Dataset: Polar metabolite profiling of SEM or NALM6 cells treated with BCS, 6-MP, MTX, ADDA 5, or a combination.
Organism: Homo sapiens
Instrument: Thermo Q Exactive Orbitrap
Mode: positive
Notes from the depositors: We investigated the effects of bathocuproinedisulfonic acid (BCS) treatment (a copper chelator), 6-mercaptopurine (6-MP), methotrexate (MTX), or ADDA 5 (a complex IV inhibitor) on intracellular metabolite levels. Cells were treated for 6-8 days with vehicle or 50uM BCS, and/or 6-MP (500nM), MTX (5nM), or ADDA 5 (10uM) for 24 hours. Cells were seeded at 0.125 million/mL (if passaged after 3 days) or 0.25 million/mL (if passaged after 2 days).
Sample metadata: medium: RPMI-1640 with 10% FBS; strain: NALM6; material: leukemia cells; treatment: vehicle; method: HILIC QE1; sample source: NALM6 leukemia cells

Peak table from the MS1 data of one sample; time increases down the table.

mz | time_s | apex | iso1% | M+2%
282.115 | 301 | 1.1e5 | - | -
212.164 | 301 | 1.1e5 | - | -
421.335 | 301 | 1.1e5 | - | -
334.113 | 301 | 1.1e5 | - | -
190.107 | 301 | 1.1e5 | - | -
290.240 | 301 | 1.1e5 | - | -
242.113 | 301 | 1.0e5 | - | -
305.097 | 301 | 1.0e5 | - | -
258.060 | 301 | 1.0e5 | - | -
86.060 | 303 | 4.6e5 | - | -
810.599 | 303 | 3.6e5 | - | -
130.061 | 303 | 3.2e5 | - | -
228.097 | 303 | 2.1e5 | - | -
746.568 | 303 | 1.7e5 | - | -
128.058 | 303 | 1.6e5 | - | -
246.097 | 303 | 1.6e5 | - | -
172.133 | 303 | 1.3e5 | - | -
317.134 | 303 | 1.3e5 | - | -
155.075 | 303 | 1.1e5 | - | -
121.076 | 303 | 1.0e5 | - | -
145.060 | 303 | 1.0e5 | - | -
359.126 | 303 | 1.0e5 | - | -
192.138 | 303 | 9.7e4 | - | -
213.098 | 303 | 9.6e4 | - | -
297.134 | 304 | 2.6e5 | - | -
131.081 | 304 | 2.4e5 | - | -
155.092 | 304 | 2.2e5 | - | -
782.567 | 304 | 1.6e5 | - | -
258.097 | 304 | 1.3e5 | - | -
163.071 | 304 | 1.3e5 | - | -
176.139 | 304 | 1.2e5 | - | -
704.577 | 304 | 1.2e5 | - | -
396.162 | 304 | 1.2e5 | - | -
218.102 | 304 | 9.8e4 | - | -
374.362 | 304 | 9.8e4 | - | -
135.027 | 304 | 9.5e4 | - | -
328.175 | 304 | 8.4e4 | - | -
104.053 | 306 | 4.2e5 | - | -
172.067 | 306 | 4.0e5 | - | -
137.045 | 306 | 2.4e5 | - | -
166.053 | 306 | 2.1e5 | - | -
251.185 | 306 | 1.6e5 | - | -
303.118 | 306 | 1.1e5 | - | -
230.102 | 306 | 9.4e4 | - | -
109.063 | 307 | 7.6e5 | - | -
217.082 | 307 | 7.3e5 | - | -
155.068 | 307 | 6.7e5 | - | -
158.068 | 307 | 6.5e5 | - | -
328.109 | 307 | 2.9e5 | - | -
144.081 | 307 | 1.8e5 | - | -
215.130 | 307 | 1.4e5 | - | -
253.080 | 307 | 1.4e5 | - | -
173.055 | 309 | 4.3e5 | - | -
140.044 | 309 | 2.5e5 | - | -
146.060 | 309 | 1.7e5 | - | -
124.039 | 309 | 1.7e5 | - | -
264.107 | 309 | 1.7e5 | - | -
154.061 | 309 | 1.4e5 | - | -
227.183 | 309 | 1.1e5 | - | -
366.075 | 311 | 2.5e5 | - | -
198.104 | 311 | 1.7e5 | - | -
118.065 | 311 | 1.5e5 | - | -
484.253 | 311 | 1.2e5 | - | -
286.248 | 311 | 1.1e5 | - | -
139.058 | 311 | 1.1e5 | - | -
152.070 | 311 | 1.0e5 | - | -
193.158 | 311 | 9.0e4 | - | -
433.330 | 311 | 8.7e4 | - | -
180.065 | 312 | 6.4e5 | - | -
286.103 | 312 | 2.5e5 | - | -
838.913 | 312 | 2.0e5 | - | -
428.384 | 312 | 1.9e5 | - | -
234.077 | 312 | 1.4e5 | - | -
216.075 | 312 | 1.3e5 | - | -
242.083 | 312 | 1.3e5 | - | -
270.060 | 312 | 1.2e5 | - | -
301.089 | 312 | 1.0e5 | - | -
313.118 | 312 | 1.0e5 | - | -
147.091 | 312 | 9.8e4 | - | -
373.124 | 312 | 8.8e4 | - | -
273.108 | 314 | 2.3e5 | - | -
852.888 | 314 | 2.2e5 | - | -
270.315 | 314 | 1.5e5 | - | -
122.060 | 314 | 1.0e5 | - | -
260.185 | 314 | 9.3e4 | - | -
320.069 | 315 | 1.3e5 | - | -
202.082 | 315 | 1.3e5 | - | -
154.072 | 315 | 1.1e5 | - | -
320.060 | 315 | 1.0e5 | - | -
113.023 | 319 | 5.7e5 | - | -
160.060 | 319 | 5.5e5 | - | -
317.097 | 319 | 2.8e5 | - | -
178.050 | 319 | 1.5e5 | - | -
131.034 | 319 | 1.0e5 | - | -
393.290 | 319 | 9.2e4 | - | -
205.090 | 319 | 7.1e4 | - | -
203.139 | 320 | 2.3e5 | - | -
213.159 | 320 | 1.1e5 | - | -
312.126 | 320 | 9.6e4 | - | -
359.371 | 320 | 9.4e4 | - | -
367.005 | 320 | 8.8e4 | - | -
329.097 | 320 | 7.9e4 | - | -
420.318 | 320 | 7.8e4 | - | -
836.915 | 322 | 6.8e5 | 41 | -
721.506 | 322 | 5.1e5 | - | -
438.220 | 322 | 3.8e5 | - | -
461.358 | 322 | 2.9e5 | - | -
412.389 | 322 | 1.7e5 | - | -
525.280 | 322 | 1.2e5 | - | -
231.108 | 322 | 1.1e5 | - | -
137.034 | 322 | 1.0e5 | - | -
161.082 | 322 | 8.5e4 | - | -
348.064 | 322 | 6.5e4 | - | -
444.379 | 323 | 3.4e5 | - | -
341.047 | 323 | 3.2e5 | - | -
214.082 | 323 | 1.5e5 | - | -
456.916 | 323 | 1.1e5 | - | -
151.096 | 323 | 1.1e5 | - | -
160.097 | 323 | 1.1e5 | - | -
158.117 | 325 | 2.1e5 | - | -
167.045 | 325 | 1.5e5 | - | -
305.134 | 325 | 1.4e5 | - | -
330.336 | 325 | 1.1e5 | - | -
97.076 | 325 | 8.5e4 | - | -
97.039 | 325 | 8.0e4 | - | -
157.133 | 325 | 7.8e4 | - | -
357.021 | 325 | 7.2e4 | - | -
397.202 | 325 | 6.6e4 | - | -
462.361 | 327 | 8.4e4 | - | -
233.065 | 327 | 8.0e4 | - | -
309.227 | 327 | 8.0e4 | - | -
274.103 | 328 | 1.1e5 | - | -
438.124 | 330 | 3.1e5 | - | -
343.147 | 330 | 9.7e4 | - | -
196.071 | 330 | 9.3e4 | - | -
304.113 | 330 | 7.6e4 | - | -
143.081 | 331 | 6.7e5 | - | -
176.091 | 331 | 5.5e5 | - | -
237.196 | 331 | 5.4e5 | 15 | -
123.055 | 331 | 5.2e5 | - | -
189.087 | 331 | 4.9e5 | - | -
225.087 | 331 | 4.6e5 | - | -
119.081 | 331 | 3.5e5 | - | -
72.044 | 331 | 3.5e5 | - | -
138.076 | 331 | 2.6e5 | - | -
212.055 | 331 | 2.5e5 | - | -
202.180 | 331 | 1.4e5 | - | -
107.060 | 331 | 9.6e4 | - | -
199.144 | 331 | 9.3e4 | - | -
158.081 | 331 | 8.9e4 | - | -
188.128 | 331 | 7.9e4 | - | -
262.092 | 333 | 7.8e5 | 13 | -
331.113 | 333 | 4.6e5 | - | -
282.132 | 333 | 1.1e5 | - | -
362.108 | 333 | 8.3e4 | - | -
329.097 | 333 | 7.4e4 | - | -
253.081 | 333 | 7.3e4 | - | -
436.222 | 335 | 1.4e5 | - | -
445.382 | 335 | 1.2e5 | - | -
150.026 | 335 | 1.0e5 | - | -
327.082 | 335 | 8.9e4 | - | -
118.050 | 335 | 7.7e4 | - | -
150.127 | 335 | 7.7e4 | - | -
226.071 | 335 | 7.2e4 | - | -
722.509 | 336 | 2.6e5 | - | -
156.077 | 336 | 1.1e5 | - | -
349.124 | 336 | 1.1e5 | - | -
177.087 | 336 | 9.7e4 | - | -
368.165 | 336 | 8.1e4 | - | -
205.090 | 336 | 7.5e4 | - | -
307.113 | 336 | 6.9e4 | - | -
428.084 | 338 | 2.0e5 | - | -
240.050 | 338 | 1.5e5 | - | -
258.060 | 338 | 1.4e5 | - | -
200.184 | 338 | 1.1e5 | - | -
290.268 | 338 | 8.6e4 | - | -
374.362 | 338 | 8.2e4 | - | -
279.058 | 338 | 7.5e4 | - | -
192.050 | 339 | 6.0e5 | - | -
124.099 | 339 | 5.4e5 | - | -
174.039 | 339 | 3.8e5 | - | -
210.060 | 339 | 1.6e5 | - | -
444.043 | 339 | 1.4e5 | - | -
275.074 | 339 | 1.3e5 | - | -
384.076 | 339 | 1.3e5 | - | -
306.118 | 339 | 1.0e5 | - | -
341.097 | 339 | 8.4e4 | - | -
297.107 | 339 | 7.9e4 | - | -
295.053 | 341 | 4.4e5 | - | -
410.101 | 341 | 4.0e5 | 19 | -
249.108 | 341 | 3.0e5 | - | -
205.191 | 341 | 2.2e5 | - | -
327.118 | 341 | 1.6e5 | - | -
148.097 | 341 | 1.2e5 | - | -
252.047 | 341 | 1.2e5 | - | -
419.113 | 341 | 1.1e5 | - | -
287.123 | 341 | 1.0e5 | - | -
202.108 | 341 | 9.1e4 | - | -
192.138 | 341 | 8.9e4 | - | -
305.097 | 341 | 8.7e4 | - | -
